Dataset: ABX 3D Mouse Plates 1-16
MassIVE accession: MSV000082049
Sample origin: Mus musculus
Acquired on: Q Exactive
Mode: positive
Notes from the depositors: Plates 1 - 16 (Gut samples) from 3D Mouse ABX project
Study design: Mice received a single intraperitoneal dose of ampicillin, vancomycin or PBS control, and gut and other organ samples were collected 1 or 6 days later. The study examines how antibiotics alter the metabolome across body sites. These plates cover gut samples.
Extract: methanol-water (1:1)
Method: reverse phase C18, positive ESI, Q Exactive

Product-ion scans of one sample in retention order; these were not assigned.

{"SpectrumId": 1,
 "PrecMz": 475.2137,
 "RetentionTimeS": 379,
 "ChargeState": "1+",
 "mz": [475.2142, 457.2024, 419.1870, 405.1611, 339.2224, 321.2103, 228.9783, 210.9685, 190.9633, 172.9527, 154.9420, 136.9319, 82.9693, 61.0060],
 "h": [100, 20, 6, 6, 19, 7, 44, 36, 20, 46, 33, 8, 4, 4]}

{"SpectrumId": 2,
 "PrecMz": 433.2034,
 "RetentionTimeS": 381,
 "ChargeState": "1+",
 "mz": [433.2034, 415.1918, 405.1622, 387.1513, 324.7124, 228.9795, 210.9677, 192.9574, 190.9635, 172.9526, 154.9421, 137.0564, 136.9313],
 "h": [100, 8, 21, 23, 4, 9, 18, 6, 25, 84, 32, 4, 18]}

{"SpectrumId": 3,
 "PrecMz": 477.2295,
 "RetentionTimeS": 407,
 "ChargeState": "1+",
 "mz": [477.2300, 459.2232, 421.2048, 341.2364, 253.0165, 246.9895, 228.9996, 228.9788, 210.9683, 200.1592, 192.9579, 190.9632, 172.9526, 155.0113, 154.9417, 150.1371, 136.9316, 86.0967, 85.0285, 81.0698, 71.9170, 57.0703],
 "h": [100, 10, 8, 12, 2, 10, 3, 46, 35, 2, 3, 22, 84, 2, 35, 2, 13, 10, 3, 2, 2, 2]}

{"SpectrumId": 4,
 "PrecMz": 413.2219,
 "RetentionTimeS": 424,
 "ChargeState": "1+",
 "mz": [367.2144, 329.1996, 312.1930, 311.1894, 294.1822, 293.1788, 212.1350, 149.0123, 108.9633, 107.9455, 86.0967, 56.9652],
 "h": [11, 11, 8, 100, 1, 35, 1, 1, 1, 1, 1, 1]}

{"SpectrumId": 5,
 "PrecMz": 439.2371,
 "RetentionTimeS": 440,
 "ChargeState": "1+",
 "mz": [393.2308, 360.2237, 355.2165, 338.2086, 337.2052, 320.1975, 319.1946, 319.1661, 131.0016, 56.9653],
 "h": [11, 2, 1, 9, 100, 10, 99, 2, 1, 1]}

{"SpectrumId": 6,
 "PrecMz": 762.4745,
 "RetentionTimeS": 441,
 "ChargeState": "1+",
 "mz": [613.6160, 337.2737, 336.1724, 335.1671, 334.1595, 184.0736, 120.8522, 86.0966],
 "h": [4, 8, 6, 100, 22, 90, 4, 18]}

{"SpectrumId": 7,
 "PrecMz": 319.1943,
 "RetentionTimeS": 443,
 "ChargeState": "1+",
 "mz": [319.1939, 241.2514, 226.1403, 74.9761, 63.0888, 56.9653],
 "h": [100, 5, 6, 4, 4, 10]}

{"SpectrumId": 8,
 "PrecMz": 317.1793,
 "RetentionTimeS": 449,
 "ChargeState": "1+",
 "mz": [317.1788, 201.6005, 184.5339, 183.2480, 93.3629, 90.8132, 77.6286, 75.0496, 74.2778, 60.0933, 56.9653, 54.3094],
 "h": [100, 3, 3, 3, 3, 3, 3, 3, 3, 3, 4, 3]}

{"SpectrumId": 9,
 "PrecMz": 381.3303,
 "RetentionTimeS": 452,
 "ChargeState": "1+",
 "mz": [381.3309, 145.0428, 129.0480, 81.0701],
 "h": [100, 23, 21, 5]}

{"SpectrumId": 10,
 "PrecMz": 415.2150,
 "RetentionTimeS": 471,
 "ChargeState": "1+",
 "mz": [415.2190, 313.2054, 281.8816, 266.3287, 261.0434, 247.0267, 168.0993, 100.8706, 89.0599],
 "h": [64, 100, 51, 49, 60, 62, 47, 43, 77]}

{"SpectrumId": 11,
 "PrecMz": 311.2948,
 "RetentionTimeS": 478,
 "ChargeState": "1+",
 "mz": [311.2918, 298.7281, 265.0528, 232.7564, 127.8720, 127.0284, 90.0562, 81.0704, 71.0859, 57.0705],
 "h": [100, 6, 7, 5, 6, 6, 6, 7, 8, 11]}

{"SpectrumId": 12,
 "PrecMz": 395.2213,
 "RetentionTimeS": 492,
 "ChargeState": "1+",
 "mz": [367.1988, 349.1891, 331.1783, 313.1672, 209.0848, 203.0216, 199.0274, 195.0687, 191.0214, 189.0060, 187.0271, 185.0474, 185.0116, 181.0527, 177.0059, 174.9904, 173.0109, 170.9957, 167.0369, 158.9954, 157.0165, 156.9801, 153.0217, 145.0161, 143.0005, 131.0006, 116.9846, 116.9722],
 "h": [16, 62, 100, 35, 18, 24, 18, 11, 21, 95, 30, 7, 28, 18, 52, 96, 70, 16, 13, 38, 14, 11, 7, 22, 19, 32, 29, 41]}

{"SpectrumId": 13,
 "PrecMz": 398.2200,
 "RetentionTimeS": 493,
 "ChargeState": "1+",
 "mz": [369.1953, 352.1850, 351.1844, 334.1777, 333.1737, 315.1643, 264.2707, 211.0795, 205.0176, 201.0228, 197.0644, 193.0177, 191.0013, 189.0226, 187.0430, 187.0075, 184.0738, 179.0020, 176.9854, 175.0065, 172.9916, 160.9911, 159.9697, 147.0118, 144.9962, 132.9958, 118.9806, 118.9676],
 "h": [12, 19, 46, 41, 100, 39, 25, 14, 12, 13, 23, 25, 78, 35, 10, 15, 56, 36, 78, 59, 24, 44, 14, 15, 26, 22, 14, 47]}

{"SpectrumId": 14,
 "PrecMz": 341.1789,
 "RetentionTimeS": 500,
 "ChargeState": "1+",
 "mz": [339.1634, 299.1309, 225.0960, 219.0323, 205.0173, 203.0222, 201.0225, 197.0639, 191.0014, 190.0103, 189.0062, 187.0065, 186.0145, 185.0103, 183.0482, 176.9857, 174.9905, 173.0276, 172.9913, 169.0327, 159.0116, 155.0163, 147.0111, 144.9961, 132.9957, 131.0006, 118.9803, 57.0705],
 "h": [5, 5, 5, 12, 51, 6, 33, 19, 100, 11, 25, 48, 5, 6, 17, 65, 16, 7, 22, 7, 14, 5, 7, 21, 34, 6, 6, 8]}

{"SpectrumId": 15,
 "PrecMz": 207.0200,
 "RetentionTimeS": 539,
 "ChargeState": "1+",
 "mz": [184.0020, 166.0978, 165.9914, 165.1134, 156.9908, 148.0875, 142.9753, 138.9802, 133.9749, 124.0874, 116.9725, 115.9643, 113.9640, 84.9460],
 "h": [11, 2, 7, 4, 3, 2, 1, 1, 34, 2, 5, 100, 3, 1]}

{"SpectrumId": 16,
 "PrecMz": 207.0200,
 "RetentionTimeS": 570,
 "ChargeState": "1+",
 "mz": [184.0018, 166.0980, 165.9915, 165.1135, 156.9912, 148.0876, 142.9754, 138.9807, 133.9749, 116.9724, 115.9643, 113.9641],
 "h": [11, 1, 7, 5, 3, 2, 1, 1, 39, 7, 100, 2]}

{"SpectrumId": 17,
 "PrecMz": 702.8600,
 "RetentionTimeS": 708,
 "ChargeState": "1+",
 "mz": [426.8115, 362.9290, 226.9518, 189.9332, 184.0735, 158.9644, 141.0439, 90.9769, 90.9711, 86.0965, 52.0057],
 "h": [5, 6, 44, 5, 100, 30, 4, 27, 4, 8, 4]}
